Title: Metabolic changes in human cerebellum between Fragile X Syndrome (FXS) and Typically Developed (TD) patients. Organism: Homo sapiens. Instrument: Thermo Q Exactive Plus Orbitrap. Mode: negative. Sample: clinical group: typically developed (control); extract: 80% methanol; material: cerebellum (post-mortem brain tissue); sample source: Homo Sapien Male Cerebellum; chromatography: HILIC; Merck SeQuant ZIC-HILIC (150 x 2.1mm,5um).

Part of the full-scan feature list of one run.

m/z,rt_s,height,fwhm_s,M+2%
219.992,562,4.3e4,29,-
116.932,562,3.5e4,13,-
243.028,562,2.8e4,13,-
145.051,564,1.8e5,13,-
107.024,564,6.0e4,15,-
124.051,564,5.7e4,7,-
111.055,564,4.6e4,13,-
97.039,564,4.5e4,37,-
110.035,564,4.5e4,6,-
134.912,564,3.5e4,39,-
187.062,564,3.4e4,9,-
116.923,564,2.9e4,16,-
220.887,564,2.6e4,20,-
121.028,565,2.4e5,20,-
240.871,565,1.8e5,37,-
144.915,565,2.9e4,28,-
250.947,567,1.3e5,13,-
239.871,567,7.6e4,35,-
252.942,567,6.7e4,12,-
171.040,567,3.3e4,10,-
136.918,567,3.0e4,34,-
260.999,567,6.8e4,12,-
118.926,568,1.4e5,48,-
192.911,568,8.8e4,38,-
118.932,568,5.2e4,45,-
145.013,568,4.0e4,15,-
206.163,568,3.2e4,34,-
120.011,568,2.8e4,13,-
110.999,568,2.6e4,48,-
100.984,570,1.6e5,77,-
201.986,570,5.7e4,12,-
233.078,570,4.7e4,15,-
217.960,570,4.2e4,12,-
111.008,570,3.6e4,48,-
275.125,570,3.2e4,12,-
111.044,570,3.0e4,35,-
279.930,570,2.8e4,13,-
121.028,571,2.5e5,35,-
161.993,571,9.6e4,10,-
163.062,571,9.6e4,16,-
134.035,571,8.3e4,16,-
150.066,571,8.2e4,16,-
213.942,571,6.2e4,12,-
186.078,571,6.1e4,7,-
175.062,571,5.5e4,7,-
229.083,571,5.2e4,13,-
147.067,571,4.6e4,15,-
162.066,571,4.5e4,18,-
108.019,571,4.1e4,6,-
138.066,571,3.9e4,9,-
125.034,571,3.6e4,6,-
113.034,571,3.6e4,25,-
261.029,571,3.5e4,16,-
149.046,571,3.2e4,7,-
257.922,571,3.1e4,11,-
90.026,571,2.9e4,16,-
281.031,572,1.1e5,7,-
303.013,572,7.7e4,9,-
122.035,572,7.4e4,9,-
110.035,572,4.1e4,7,-
202.073,572,3.5e4,7,-
223.994,572,3.3e4,3,-
97.028,572,3.3e4,22,-
318.987,572,2.7e4,9,-
239.937,574,2.3e5,9,-
116.932,574,3.6e4,16,-
177.967,574,3.2e4,10,-
351.100,574,3.1e4,11,-
183.102,574,3.0e4,20,-
146.045,575,1.7e5,20,-
196.903,575,6.8e4,38,-
229.012,575,5.8e4,17,-
242.052,575,3.4e4,6,-
260.089,575,2.8e4,15,-
259.971,576,7.3e4,7,-
272.884,576,6.9e4,35,-
245.114,577,6.2e4,9,-
158.943,577,3.7e4,10,-
237.989,577,1.3e5,9,-
290.945,577,5.0e4,6,-
228.944,577,4.0e4,6,-
84.008,578,2.1e5,16,-
294.832,578,7.3e4,4,-
357.948,578,4.2e4,6,-
214.859,578,3.5e4,6,-
358.948,579,5.3e4,14,-
328.937,579,4.3e4,6,-
269.091,579,3.8e4,26,-
103.002,580,1.7e5,12,-
207.044,580,5.7e4,16,-
218.974,580,4.8e4,15,-
262.964,580,4.2e4,11,-
100.039,580,3.7e4,26,-
122.032,580,2.9e4,54,-
83.013,580,2.7e4,47,-
220.970,580,2.7e4,10,-
143.070,581,1.4e5,47,-
428.856,581,5.7e4,10,-
354.839,581,4.8e4,7,-
532.843,581,3.5e4,10,-
430.990,581,3.2e4,10,-
450.839,581,2.8e4,33,-
412.883,581,1.5e5,12,-
294.825,581,7.0e4,9,-
294.872,581,4.1e4,9,-
209.030,583,5.4e4,17,-
231.135,583,3.6e4,12,-
301.033,583,3.2e4,7,-
331.044,583,7.9e4,7,-
322.826,583,2.7e4,14,-
512.823,583,2.7e4,9,-
314.906,584,2.5e5,23,-
98.973,584,8.0e4,19,-
180.882,584,7.3e4,13,-
390.901,584,6.5e4,9,-
434.864,584,4.3e4,32,-
108.933,584,2.9e4,9,-
180.899,584,2.8e4,9,-
168.102,584,2.7e4,28,-
409.146,584,2.3e5,11,4
494.001,584,1.3e5,13,5
395.130,584,8.5e4,11,-
446.821,584,5.8e4,14,-
431.036,584,4.8e4,7,-
274.873,586,2.3e5,26,-
437.177,586,1.7e5,11,-
158.924,586,1.0e5,10,-
232.902,586,8.4e4,39,-
334.880,586,8.4e4,10,-
330.880,586,8.1e4,15,-
357.000,586,7.2e4,9,-
250.856,586,6.4e4,14,-
139.006,586,5.9e4,16,-
236.903,586,5.8e4,13,-
219.062,586,5.7e4,19,-
110.975,586,4.4e4,16,-
378.907,586,3.5e4,12,-
447.818,586,3.2e4,18,-
135.944,586,2.9e4,74,-
263.039,586,2.7e4,13,-
259.023,586,1.6e5,19,-
591.978,586,4.1e4,13,-
265.148,587,1.1e5,17,-
221.060,587,1.1e5,10,-
201.037,587,7.7e4,12,-
130.050,587,6.8e4,16,-
125.023,587,5.7e4,14,-
193.035,587,5.3e4,23,-
439.086,587,4.0e4,17,-
182.988,587,3.2e4,45,-
500.092,587,3.1e4,13,-
159.029,587,2.7e4,10,-
695.078,587,2.7e4,10,-
280.980,587,3.3e4,10,-
319.037,587,3.0e4,9,-
146.024,588,2.5e5,93,-
174.946,588,1.9e5,14,-
298.046,588,1.9e5,14,-
170.996,588,1.3e5,19,-
133.017,588,9.4e4,9,-
396.023,588,5.9e4,13,-
182.996,588,5.7e4,12,-
268.916,588,4.7e4,11,-
141.018,588,4.5e4,12,-
515.983,588,4.1e4,15,-
275.872,588,3.9e4,22,-
314.989,588,3.7e4,16,-
363.125,588,3.4e4,11,-
105.988,588,3.3e4,7,-
196.805,588,3.3e4,12,-
299.015,589,1.2e5,15,-
359.120,589,1.0e5,9,-
231.098,590,1.9e5,9,-
191.019,590,1.8e5,42,-
101.060,590,1.7e5,94,-
115.039,590,1.7e5,33,-
129.018,590,1.0e5,25,-
196.887,590,9.3e4,6,-
168.990,590,5.7e4,9,-
198.917,590,5.4e4,44,-
234.976,590,5.2e4,12,-
613.960,590,5.1e4,16,-
100.932,590,4.5e4,9,-
298.157,590,4.0e4,14,-
321.064,590,3.7e4,7,-
189.003,590,3.5e4,10,-
183.967,590,2.8e4,124,-
377.990,590,4.3e4,7,-
128.034,591,2.0e5,42,-
120.065,591,1.6e5,48,-
308.058,591,7.8e4,43,-
214.879,591,5.9e4,51,-
346.987,591,4.3e4,28,-
115.920,593,4.2e4,32,-
418.005,593,3.9e4,17,-
230.991,593,3.2e4,10,-
215.936,594,3.6e4,12,-
126.948,594,3.4e4,16,-
170.938,594,3.3e4,12,-
144.959,594,3.1e4,10,-
445.053,594,1.2e5,10,-
388.959,596,2.7e4,13,-
505.989,596,1.5e5,15,4
289.033,597,6.3e4,13,-
348.843,597,4.2e4,33,-
143.915,598,1.1e5,9,-
203.067,600,6.0e4,12,-
288.977,600,3.7e4,9,-
136.961,601,5.0e4,34,-
159.964,601,3.0e4,19,-
74.992,601,3.0e4,50,-
250.866,603,5.9e4,25,-
316.854,603,4.3e4,25,-
99.044,603,3.2e4,19,-
127.039,603,3.0e4,20,-
143.070,604,1.3e5,12,-
170.899,604,1.2e5,35,-
352.861,604,3.1e4,42,-
560.141,605,4.0e4,12,-
207.014,606,1.1e5,32,-
172.894,606,4.4e4,61,-
152.985,606,3.7e4,26,-
90.932,607,2.5e5,39,-
121.028,607,2.2e5,7,-
236.874,607,2.7e4,23,-
80.964,609,2.5e5,16,-
145.051,609,1.8e5,4,-
136.051,609,1.2e5,6,-
163.062,609,9.0e4,12,-
134.035,609,7.7e4,4,-
175.062,609,7.4e4,6,-
122.035,609,6.8e4,16,-
186.078,609,6.0e4,4,-
121.051,609,5.9e4,16,-
133.051,609,5.9e4,15,-
124.050,609,5.6e4,4,-
336.888,609,5.0e4,37,-
162.066,609,4.9e4,13,-
118.040,609,4.0e4,9,-
187.061,609,3.5e4,4,-
272.848,609,3.2e4,28,-
172.105,609,3.0e4,112,-
134.924,609,3.0e4,35,-
252.862,609,2.6e4,28,-
98.023,610,1.3e5,71,-
121.028,612,2.5e5,9,-
294.832,612,1.4e5,25,-
565.048,612,1.0e5,10,5
118.950,612,8.1e4,36,-
238.910,612,3.5e4,23,-
295.831,612,3.3e4,27,-
147.029,612,3.0e4,10,-
104.034,612,3.0e4,20,-
116.923,612,2.6e4,7,-
272.000,612,4.2e4,13,-
136.891,613,9.8e4,41,-
189.051,613,9.0e4,13,-
116.930,613,7.9e4,6,-
220.899,613,3.6e4,22,-
362.051,615,2.0e5,10,2
272.884,616,6.4e4,23,-
218.852,616,4.0e4,23,-
284.911,616,3.1e4,12,-
80.964,617,2.3e5,7,-
131.035,617,1.1e5,6,-
157.051,617,1.0e5,15,-
91.029,617,9.3e4,18,-
186.078,617,8.6e4,10,-
130.040,617,8.5e4,6,-
133.051,617,7.3e4,13,-
175.062,617,7.1e4,9,-
162.066,617,6.7e4,9,-
187.062,617,5.3e4,9,-
124.050,617,4.5e4,16,-
198.078,617,3.4e4,9,-
228.089,617,3.0e4,3,-
358.948,618,6.1e4,9,-
241.012,619,1.3e5,9,-
357.000,619,3.4e4,8,-
116.923,620,2.8e4,10,-
100.003,622,3.0e4,35,-
145.051,623,1.9e5,13,-
120.065,623,1.6e5,23,-
101.060,623,1.6e5,34,-
143.070,623,1.3e5,19,-
123.044,623,1.1e5,64,-
131.035,623,7.7e4,6,-
94.029,623,4.6e4,13,-
173.046,623,3.4e4,6,-
201.077,623,3.2e4,9,-
481.001,624,2.1e5,11,48
425.081,625,1.1e5,10,-
303.065,625,4.5e4,11,-
347.047,625,4.1e4,11,-
445.025,625,3.7e4,13,-
239.996,625,3.3e4,6,-
460.999,625,2.8e4,13,-
141.055,625,2.8e4,13,-
110.024,625,2.7e4,78,-
405.011,625,1.7e5,10,-
91.021,626,2.5e5,16,-
130.032,626,1.1e5,12,-
438.083,626,1.1e5,10,-
200.056,626,5.4e4,10,-
500.986,626,5.1e4,9,25
521.020,626,3.7e4,12,-
629.276,627,1.5e5,9,8
615.260,627,1.3e5,9,7
439.016,627,3.8e4,13,-
424.991,627,2.9e4,10,-
325.065,628,2.3e5,11,2
607.175,628,1.7e5,7,10
423.043,628,1.1e5,13,-
643.291,628,8.2e4,9,-
402.064,628,8.2e4,10,-
629.157,628,6.2e4,8,-
663.095,628,3.5e4,9,46
456.981,628,3.2e4,11,-
244.046,628,3.2e4,7,-
406.013,628,3.0e4,12,-
275.089,629,1.4e5,10,-
341.039,629,7.3e4,11,-
386.006,629,5.3e4,10,-
601.245,629,3.5e4,11,-
363.022,629,3.2e4,9,-
129.055,631,1.8e5,132,-
201.135,631,3.7e4,12,-
359.003,631,3.0e4,13,-
118.040,634,4.4e4,4,-
184.985,635,3.5e4,32,-
158.943,636,6.3e4,37,-
388.993,636,3.3e4,9,-
99.044,636,2.6e4,83,-
80.964,638,2.5e5,10,-
92.928,638,1.2e5,87,-
289.068,638,9.0e4,10,-
358.948,638,4.5e4,11,-
107.024,638,3.0e4,9,-
360.003,638,3.0e4,10,-
260.078,639,7.8e4,10,-
199.097,639,3.4e4,86,-
236.887,639,3.2e4,28,-
281.005,639,3.2e4,10,-
210.892,639,2.9e4,28,-
115.039,641,1.8e5,63,-
174.917,641,5.0e4,32,-
116.923,641,3.2e4,9,-
125.034,642,2.6e4,16,-
190.858,644,2.6e4,38,-
192.911,645,6.6e4,188,-
109.076,645,2.9e4,95,-
146.965,647,4.9e4,26,-
131.035,647,4.1e4,7,-
96.976,647,2.8e4,54,-
152.923,647,2.6e4,23,-
116.932,648,3.6e4,26,-
266.900,648,3.0e4,9,-
166.974,650,6.5e4,10,-
146.071,650,3.6e4,10,-
158.046,650,2.8e4,10,-
116.930,651,9.1e4,6,-
101.059,654,1.5e5,28,-
98.023,654,1.4e5,16,-
148.051,654,1.4e5,12,-
122.035,654,1.3e5,12,-
163.062,654,1.3e5,12,-
91.029,654,1.2e5,12,-
134.035,654,1.1e5,12,-
159.067,654,9.7e4,12,-
157.051,654,9.0e4,12,-
121.051,654,8.9e4,10,-
175.062,654,8.4e4,12,-
131.035,654,8.3e4,10,-
150.066,654,7.8e4,10,-
124.050,654,7.1e4,7,-
133.051,654,6.9e4,12,-
186.078,654,6.9e4,13,-
130.040,654,6.8e4,12,-
105.045,654,6.8e4,13,-
118.040,654,6.6e4,12,-
189.077,654,6.1e4,12,-
202.073,654,5.1e4,12,-
172.062,654,5.1e4,10,-
198.078,654,4.8e4,10,-
177.077,654,4.8e4,10,-
138.066,654,4.8e4,9,-
160.051,654,4.1e4,12,-
187.062,654,4.1e4,12,-
166.061,654,3.8e4,9,-
184.062,654,3.6e4,12,-
216.089,654,3.4e4,10,-
144.056,654,3.3e4,10,-
190.073,654,3.3e4,7,-
201.077,654,3.2e4,10,-
133.040,654,3.2e4,12,-
228.089,654,3.1e4,6,-
210.078,654,3.0e4,10,-
83.024,656,2.4e5,7,-
91.021,656,2.1e5,6,-
145.051,656,2.0e5,12,-
